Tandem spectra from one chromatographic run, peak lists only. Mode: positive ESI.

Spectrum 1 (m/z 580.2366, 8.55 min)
+++ (> 20 %) at m/z 226.9398; 244.9505; 252.9563; 264.9557; 300.9767; 313.2733; 465.1697; 521.1962; 539.2064.
++ (5–20 %) at m/z 208.9304; 282.9660; 295.9753; 409.1443; 447.1562; 483.1769; 506.1967.
+ (≤ 5 %) at m/z 71.0863; 249.9562; 391.1320; 496.1903; 580.2322.

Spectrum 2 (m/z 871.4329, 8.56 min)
+++ (> 20 %) at m/z 298.9524; 313.2727; 333.1505; 335.2576; 372.9878; 593.2761; 611.2187; 615.1916; 633.2007.
++ (5–20 %) at m/z 154.0691; 182.0591; 198.9681; 227.0769; 262.9297; 265.0329; 280.9406; 354.9779; 407.1879; 533.2555; 592.2713; 689.0588.

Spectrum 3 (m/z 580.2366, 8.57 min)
+++ (> 20 %) at m/z 226.9402; 244.9505; 252.9556; 300.9768; 313.2733; 465.1700; 521.1952; 539.2068.
++ (5–20 %) at m/z 208.9302; 264.9551; 282.9662; 295.9756; 409.1449; 447.1613; 483.1813; 506.1932.
+ (≤ 5 %) at m/z 71.0862; 249.9565; 361.1250; 496.1940.

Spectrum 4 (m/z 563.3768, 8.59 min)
+++ (> 20 %) at m/z 177.0882; 207.0988; 223.1303; 253.1404; 283.1512.
++ (5–20 %) at m/z 193.1195; 329.1924; 369.2221.
+ (≤ 5 %) at m/z 80.0200; 111.9913; 237.8269; 243.2021; 299.1822; 437.2740.

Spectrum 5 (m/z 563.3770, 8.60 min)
+++ (> 20 %) at m/z 177.0883; 207.0989; 223.1299; 253.1404; 283.1506.
++ (5–20 %) at m/z 193.1189; 299.1837; 329.1935; 333.1292; 369.2239.
+ (≤ 5 %) at m/z 127.0917; 294.1693; 295.6963; 459.3510; 521.9818.

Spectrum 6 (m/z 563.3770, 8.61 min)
+++ (> 20 %) at m/z 177.0884; 207.0988; 223.1305; 253.1407.
++ (5–20 %) at m/z 131.1067; 193.1196; 283.1512; 329.1925; 369.2261.
+ (≤ 5 %) at m/z 88.0695; 164.8466.

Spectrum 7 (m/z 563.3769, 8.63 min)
+++ (> 20 %) at m/z 177.0882; 207.0988; 223.1296; 253.1404; 283.1513.
++ (5–20 %) at m/z 147.1638; 193.1202; 329.1934; 369.2242; 415.1962; 493.2256.
+ (≤ 5 %) at m/z 54.9379; 82.9143.

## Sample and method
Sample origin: Salvia verticillata
MS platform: Orbitrap Fusion
Material: flower
Setting: botanical garden, adult live plants
Project: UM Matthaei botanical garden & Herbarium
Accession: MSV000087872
